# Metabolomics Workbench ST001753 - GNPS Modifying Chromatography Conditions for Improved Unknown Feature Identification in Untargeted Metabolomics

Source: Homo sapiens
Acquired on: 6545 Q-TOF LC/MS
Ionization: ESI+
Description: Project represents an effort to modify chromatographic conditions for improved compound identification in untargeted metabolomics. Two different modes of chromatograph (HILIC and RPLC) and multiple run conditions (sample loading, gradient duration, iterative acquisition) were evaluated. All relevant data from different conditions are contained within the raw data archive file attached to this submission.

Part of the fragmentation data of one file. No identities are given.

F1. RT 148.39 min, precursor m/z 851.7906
strong (>30%): 552.5080 577.5168 578.5201
medium (5-30%): 549.4863 550.4899 551.5032 579.5142 580.5405 851.7916
weak (<5%): 339.2845 834.7571

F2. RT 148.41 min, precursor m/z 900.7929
strong (>30%): 577.5189 601.5131 900.7980
medium (5-30%): 81.0723 161.1294 205.1963 271.2416 430.9121 551.5005 578.5204 599.5087 603.5315 627.5369 628.5328 765.5602 832.5812 854.7179 883.7777

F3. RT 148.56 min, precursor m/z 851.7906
strong (>30%): 551.5026 552.5052 577.5159 578.5220
medium (5-30%): 239.2351 442.8619 488.4854 549.4866 550.4878 553.5068 579.5305 580.5353 599.4777 606.5471 783.5710
weak (<5%): 136.1184 586.8233

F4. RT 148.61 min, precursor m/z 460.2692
strong (>30%): 46.0659 119.0843
medium (5-30%): 47.0701 90.9756 107.0829 111.0446 120.0869 135.0811 147.0659 248.2059 296.9203 318.9961 348.1789 367.8012 369.3654 428.3644
weak (<5%): 246.9453 281.1413

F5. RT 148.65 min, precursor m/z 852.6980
strong (>30%): 852.6960
medium (5-30%): 552.5013 553.5094 578.5256 579.5211
weak (<5%): 72.0887 108.0901 226.9510 257.1000 376.9641 551.4981 554.5065 580.5248 586.3957 784.5618 784.9224 818.4901 835.7811

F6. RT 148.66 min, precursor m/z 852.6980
strong (>30%): 852.6956
medium (5-30%): 552.5043 553.5106 578.5230 579.5245
weak (<5%): 187.0308 187.1434 313.2700 472.7690 550.4756 551.5034 558.4015 577.5204 606.5660 607.5466 770.6437 785.0287 828.5012

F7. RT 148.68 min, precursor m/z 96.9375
strong (>30%): 55.0147 55.0537 55.9454 64.9786 68.0481 69.0446 80.0504

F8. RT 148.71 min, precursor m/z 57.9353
strong (>30%): 57.9352
medium (5-30%): 42.0344 43.0430
weak (<5%): 40.0299 44.0496 55.9359 56.0517

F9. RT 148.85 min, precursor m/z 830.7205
strong (>30%): 830.7111
medium (5-30%): 400.3658 415.3551
weak (<5%): 55.0549 59.0478 135.0777 151.0727 191.1082 226.9480 298.1167 299.1252 301.1353 490.8926 748.6619 749.6174 762.9509 772.4865 803.7140

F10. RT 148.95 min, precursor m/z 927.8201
strong (>30%): 603.5239 627.5309 628.5406 910.7928 927.8224
medium (5-30%): 69.0428 93.0708 226.9512 282.2771 292.2740 361.2636 600.5063 604.5373 605.7872 628.8839 630.5442 893.9676 910.5487

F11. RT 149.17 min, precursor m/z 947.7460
strong (>30%): 947.7436
weak (<5%): 158.9674 178.1629 226.9483 430.9572 607.7735 651.5419 735.7344 740.9829 764.8080 811.5742 811.6042 830.7122 835.6464 862.1183 879.5763 879.6390 879.8345

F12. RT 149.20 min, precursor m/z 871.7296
strong (>30%): 40.9623 41.0221 804.5459
medium (5-30%): 226.9496 262.9086 414.8571 575.2208 577.5097 582.8810 592.8295 599.6690 599.7262 600.1120 609.0240 692.6649 722.6901 787.9645 805.1570

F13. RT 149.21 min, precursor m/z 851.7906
strong (>30%): 551.5040 552.5032 577.5151 578.5223
medium (5-30%): 46.0669 90.9764 165.1623 226.9489 550.4913 553.5080 579.5222 586.3914 605.5315 672.6852 783.5688 851.7866
weak (<5%): 558.3958 606.5531

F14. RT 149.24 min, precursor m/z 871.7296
strong (>30%): 200.9480 804.5427
medium (5-30%): 187.0347 226.9421 395.9047 412.1564 439.1478 479.3980 575.4993 621.4909 636.8427 668.7846 793.4127 803.5356 808.3369 809.5844 812.1777 868.6166

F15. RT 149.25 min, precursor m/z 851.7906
strong (>30%): 551.4951 552.5034 577.5172 578.5198 851.7838
medium (5-30%): 95.0828 123.1190 226.9441 265.2492 447.3438 550.4929 553.5093 579.5226 580.5331 586.3964 606.5438 783.5726 784.5709

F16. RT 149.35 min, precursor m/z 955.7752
strong (>30%): 955.7679
medium (5-30%): 46.0658 226.9493
weak (<5%): 155.0850 430.9074 603.5206 625.4995 629.5366 650.8552 820.0536 873.7333 896.3106

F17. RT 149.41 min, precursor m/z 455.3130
strong (>30%): 455.3153
medium (5-30%): 41.0381 187.0337 192.9344 194.9308 262.8525 295.9676 315.1467 319.7896 364.7531 409.7956 423.2152
weak (<5%): 311.1413 318.7814 319.7460 329.1662 380.7664 411.8665

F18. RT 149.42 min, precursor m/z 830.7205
strong (>30%): 830.7144
medium (5-30%): 96.8747 299.1267 400.3673 415.3577
weak (<5%): 175.1087 284.1057 298.1138 300.1262 302.1382 327.1450 558.8473 565.4321 577.0595 644.8411 695.0142 741.0148 799.0027

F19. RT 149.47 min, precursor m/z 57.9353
strong (>30%): 57.9350
medium (5-30%): 42.0347 43.0423
weak (<5%): 56.0638 56.2337

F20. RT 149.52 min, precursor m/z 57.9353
strong (>30%): 57.9351
medium (5-30%): 42.0340 43.0423
weak (<5%): 44.0494 56.0489

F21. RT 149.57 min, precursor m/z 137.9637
strong (>30%): 76.9982 77.0388 81.9348
medium (5-30%): 52.9488

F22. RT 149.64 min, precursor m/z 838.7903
strong (>30%): 551.5007 565.5175
medium (5-30%): 64.9787 226.9538 430.9116 440.8616 498.9019 537.4874 538.4867 566.5161 566.8887 579.5284 593.5584 770.9918
weak (<5%): 85.0990 488.8667 634.8774 788.6473

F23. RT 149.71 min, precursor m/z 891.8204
strong (>30%): 891.8217
medium (5-30%): 102.1274 313.2675 551.8309 576.5101 578.5223 617.5302 619.7495 685.8060
weak (<5%): 239.1028 286.7878 564.3994 577.4951 577.5284 603.5218 604.5252 808.5653 845.8546

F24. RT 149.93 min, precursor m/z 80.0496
strong (>30%): 53.0396 80.0492

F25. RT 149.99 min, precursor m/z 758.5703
strong (>30%): 184.0712 758.5706
medium (5-30%): 104.1085 508.8247
weak (<5%): 345.2106

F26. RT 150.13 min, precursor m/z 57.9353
strong (>30%): 57.9354
medium (5-30%): 42.0347 56.0500
weak (<5%): 43.0404

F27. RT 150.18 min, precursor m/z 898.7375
strong (>30%): 898.7324
weak (<5%): 100.1111 200.9520 226.9469 307.1317 336.9248 545.8364 778.6479 831.5656 895.0753 897.0486

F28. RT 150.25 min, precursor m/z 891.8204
strong (>30%): 891.8184
medium (5-30%): 60.0813 483.8902 577.5128 594.5442
weak (<5%): 347.2962 417.3547 437.6582 579.4187 602.1996 603.5357 604.5468 618.5471 620.8382 631.5412 636.5507 809.9555 820.8344

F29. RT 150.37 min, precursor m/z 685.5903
strong (>30%): 685.5872
medium (5-30%): 90.9765 226.9485 303.2298 341.0135
weak (<5%): 216.1344 225.0627 383.3586 386.8849 412.9871 430.0859 431.0812 481.8258 482.8353 653.6740 668.4979

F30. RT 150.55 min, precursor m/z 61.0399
strong (>30%): 44.0145 45.0568
medium (5-30%): 44.0504 44.9796 61.0398

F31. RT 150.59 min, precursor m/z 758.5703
strong (>30%): 184.0711 758.5643
medium (5-30%): 67.0539 226.9487 295.0977
weak (<5%): 694.7706

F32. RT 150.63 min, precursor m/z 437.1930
strong (>30%): 437.1913
medium (5-30%): 301.2085
weak (<5%): 100.1130 227.8047 317.9316 361.7947

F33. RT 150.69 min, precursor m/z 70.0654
strong (>30%): 41.0400 70.0655
medium (5-30%): 53.9376
weak (<5%): 41.0666

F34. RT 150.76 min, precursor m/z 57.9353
strong (>30%): 57.9351
medium (5-30%): 42.0343 43.0515
weak (<5%): 43.0413

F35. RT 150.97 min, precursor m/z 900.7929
strong (>30%): 287.2347 579.5297 900.7922
medium (5-30%): 107.0827 119.0866 143.0847 178.1590 203.1765 269.2191 285.2740 324.9929 408.2094 580.5333 599.5055 602.8204 603.5222 627.5314 883.7756

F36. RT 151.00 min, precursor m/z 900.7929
strong (>30%): 40.9610 579.5350 599.4990 883.7787 900.7938
medium (5-30%): 81.0684 97.1020 175.1454 191.1797 203.1767 204.1875 226.9500 287.2373 578.5223 603.5316 607.5622 617.4680 627.5391

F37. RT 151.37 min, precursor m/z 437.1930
strong (>30%): 437.1921
medium (5-30%): 71.0855 316.7950
weak (<5%): 90.9756 100.1102 199.8114 201.0073 220.9300 316.8470 322.8805 356.0793 368.8382 405.2611

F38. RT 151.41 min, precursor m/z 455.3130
strong (>30%): 455.3109
medium (5-30%): 64.9768 90.9754 100.1133 268.2623 275.1660 315.1432 318.7792 319.7905 319.9208 364.7882 365.7933 386.9691 409.7895 423.4338
weak (<5%): 163.0583 189.0382 387.2066

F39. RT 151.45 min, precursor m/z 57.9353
strong (>30%): 57.9349
medium (5-30%): 42.0348
weak (<5%): 43.0413

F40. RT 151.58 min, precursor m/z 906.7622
strong (>30%): 46.0658 906.7581
medium (5-30%): 47.0702 226.9492 605.5392

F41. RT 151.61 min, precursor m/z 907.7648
strong (>30%): 46.0661 907.7632
medium (5-30%): 47.0699 605.5483 606.5575 607.5515 608.5699 781.5376 796.4058
weak (<5%): 266.2518 313.2711 431.0847 568.8267 578.5110 602.5225 702.7953 704.7756

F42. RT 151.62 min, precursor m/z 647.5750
strong (>30%): 647.5676
medium (5-30%): 226.9485 279.2262 570.8300 629.0869
weak (<5%): 314.2536 344.2418 369.3502 373.0304 443.8814

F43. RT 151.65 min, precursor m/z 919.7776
strong (>30%): 60.0804 919.7732
medium (5-30%): 60.0566 226.9464 430.9149 550.9771 577.5185
weak (<5%): 227.9507 342.3162 350.8833 468.8698 499.1562 577.9260 603.5265 619.8575 637.5220 832.7267 896.9984

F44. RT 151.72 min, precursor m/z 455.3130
strong (>30%): 455.3127
medium (5-30%): 90.9779 318.7957 409.7853
weak (<5%): 119.0852 139.0736 250.8812 250.9427 319.7891 320.7960 329.1727 337.2102 363.9583 364.7814 365.7903 380.7931 423.1176

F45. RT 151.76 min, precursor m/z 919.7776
strong (>30%): 60.0814 919.7708
medium (5-30%): 60.0566 90.9766 226.9444 265.2454
weak (<5%): 61.0854 125.1324 577.5305 648.8175 778.9094 829.6971 861.6190

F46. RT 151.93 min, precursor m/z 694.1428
strong (>30%): 694.1404
medium (5-30%): 67.0528 87.0427 135.0010 200.9507 470.8073 647.5687
weak (<5%): 135.0342 276.3379 319.9806 353.9170 580.8075 600.0986 607.3893 627.1299 663.4570

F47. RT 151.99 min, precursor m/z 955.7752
strong (>30%): 46.0658 955.7675
medium (5-30%): 121.0992
weak (<5%): 71.0865 158.9681 226.9520 353.2509 403.2826 644.3203 809.5707

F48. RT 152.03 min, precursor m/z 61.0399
strong (>30%): 44.0134 44.0500 46.0635 61.0390

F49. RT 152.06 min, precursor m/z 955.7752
strong (>30%): 46.0657 955.7722
medium (5-30%): 45.9946
weak (<5%): 588.8444 751.7130 769.0744 819.8475 886.6907 888.8062 927.7129

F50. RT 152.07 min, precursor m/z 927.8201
strong (>30%): 315.2643 577.5168 578.5214 628.5338 653.5470 654.5538 927.8170
medium (5-30%): 82.9423 91.0524 191.1672 268.2665 579.5197 603.5253 604.5283 627.5256 629.5405 630.5634 910.7969

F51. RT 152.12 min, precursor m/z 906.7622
strong (>30%): 46.0658 906.7570
medium (5-30%): 47.0724 605.5462 607.5623
weak (<5%): 537.0809 634.8769 649.5234 702.8474

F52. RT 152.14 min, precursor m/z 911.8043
strong (>30%): 911.7974
medium (5-30%): 168.9970 616.6513 708.7714 877.5420 895.1558
weak (<5%): 158.9646 200.9498 226.9541 302.8547 362.9297 627.5242 632.7248 708.7252 811.7292 843.6053 843.7332 906.2618

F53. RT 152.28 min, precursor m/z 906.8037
strong (>30%): 46.0656
medium (5-30%): 79.0552 100.1107 605.5476 607.5662 633.5730
weak (<5%): 430.9116 622.4741

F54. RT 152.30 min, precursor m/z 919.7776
strong (>30%): 919.7689
medium (5-30%): 59.0612 60.0815 89.0578 140.0654 226.9457 336.9209 575.4956 583.2420
weak (<5%): 158.9606 362.9125 430.9033 603.5281 783.5540 783.9137 796.0772 851.5709 902.6956

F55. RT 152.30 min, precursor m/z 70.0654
strong (>30%): 55.0405 68.0504 70.0650

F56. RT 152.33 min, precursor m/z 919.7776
strong (>30%): 919.7723
medium (5-30%): 60.0815 64.9777 226.9498
weak (<5%): 61.0832 82.9454 173.0781 243.2092 362.9172 561.0942 566.8352 577.5233 589.3479 660.4988 683.7523 702.8584 715.9645 888.7850

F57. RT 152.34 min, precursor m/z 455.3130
strong (>30%): 455.3121
medium (5-30%): 75.1007 100.1134 220.1394 232.9705 248.1359 252.9951 291.7874 319.7916 329.1631 364.7899
weak (<5%): 153.0476 187.0380 218.8584 320.7991 363.7787 386.9789 410.7796

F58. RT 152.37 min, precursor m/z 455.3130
strong (>30%): 455.3111
medium (5-30%): 90.9755 171.0046 187.0378 290.7921 315.1595
weak (<5%): 201.8103 264.8577 315.2118 316.1554 318.0877 318.9962 319.9126 320.7910 329.1579 342.9812 364.7904 386.8574

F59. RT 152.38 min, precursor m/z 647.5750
strong (>30%): 647.5667
medium (5-30%): 69.0345 279.2300 306.8895
weak (<5%): 79.9510 196.1207 369.3439 479.2067 527.7702 551.8146 573.4342 587.7949

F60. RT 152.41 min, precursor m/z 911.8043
strong (>30%): 911.7972
weak (<5%): 90.9760 158.9613 276.9028 430.8899 519.2173 524.3084 605.5507 629.5220 633.5616 637.5941 639.8315 671.6552 707.7236 775.7708 847.6145 874.5593 895.7599

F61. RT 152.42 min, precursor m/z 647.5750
strong (>30%): 647.5692
medium (5-30%): 64.9775 279.2305 369.3563 399.8539 514.8716
weak (<5%): 189.1610 306.8868 307.8808 307.9169 375.9053 549.1063 572.8407 580.2555 587.0936 589.1943 602.1401 615.7993

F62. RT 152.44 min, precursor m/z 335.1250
strong (>30%): 141.9662 154.9909 191.9079 227.9078 242.8605 252.9013 302.7149 333.1541
medium (5-30%): 69.0709 90.9779 139.0334 154.9522 155.0461 212.8808 233.9418

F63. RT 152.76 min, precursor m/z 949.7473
strong (>30%): 881.7585 882.7491
medium (5-30%): 605.5430 828.0954 949.7584
weak (<5%): 790.7991

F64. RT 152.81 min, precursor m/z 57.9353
strong (>30%): 42.0345 57.9352
medium (5-30%): 43.0424
weak (<5%): 44.0495 44.4404

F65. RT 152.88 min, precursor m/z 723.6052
strong (>30%): 723.6027
medium (5-30%): 86.0945 355.2572 356.2607 458.8053
weak (<5%): 126.9476 200.9479 261.9037 275.1116 305.1470 327.2254 367.1893 409.3242 520.1693 665.3796 689.0641 691.3521 706.4728

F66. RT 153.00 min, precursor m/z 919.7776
strong (>30%): 919.7695
medium (5-30%): 60.0822 226.9493 430.9057 603.5253
weak (<5%): 59.0589 60.0536 100.1152 157.9045 503.8012 536.2645 589.8611 604.5298 635.4931 637.4896 639.5311 648.8281 900.8034

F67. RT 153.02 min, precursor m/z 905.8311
strong (>30%): 46.0657
medium (5-30%): 47.0702 605.5425
weak (<5%): 498.9000 628.5276

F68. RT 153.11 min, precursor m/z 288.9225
strong (>30%): 90.9771
medium (5-30%): 67.0538 88.0769 112.9677 116.0714 126.9682 155.0876 166.8706 178.8677 182.8648 196.8399 212.2290 228.9929 246.1843
weak (<5%): 165.8739 166.9136 167.1870

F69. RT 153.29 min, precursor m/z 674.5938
strong (>30%): 674.5923
medium (5-30%): 305.2433 306.2480
weak (<5%): 149.1265 179.1740 229.1914 307.2466 345.8109 370.3510 371.3506 418.0296 423.8188 491.9713 537.9771

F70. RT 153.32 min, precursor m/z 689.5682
strong (>30%): 90.9770 305.2388 321.2415 378.4450 476.0545 621.0884 625.6952
medium (5-30%): 226.9430 325.6874 370.3486 371.8501 387.8367 424.9975 484.8482 540.8972 621.1377
weak (<5%): 472.8971 485.8482

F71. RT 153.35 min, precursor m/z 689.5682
strong (>30%): 362.9211 689.5767
medium (5-30%): 62.9810 125.0941 184.0737 291.2152 321.2338 332.8138 417.2047 424.0109 472.8860 473.1591 481.2757 522.7089 567.1917 580.7786 609.0436 679.1213

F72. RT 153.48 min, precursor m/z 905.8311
strong (>30%): 46.0655
medium (5-30%): 605.5480 905.8366
weak (<5%): 607.5551

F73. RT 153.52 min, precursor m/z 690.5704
strong (>30%): 40.9606 100.1094 261.0931 282.8913 292.9584 336.1206 369.3539 418.8828 440.8487 580.7432 628.7253 631.3441 659.3748
medium (5-30%): 69.0686 321.6945 323.2194 580.8096

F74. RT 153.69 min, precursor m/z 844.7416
strong (>30%): 844.7419
medium (5-30%): 226.9507 455.3080 498.8972 547.3323 707.7477 747.4952
weak (<5%): 86.0976 141.1225 436.8218 488.7571 573.4736 587.4904 597.7343 650.7751 724.1580 793.0718 839.8845
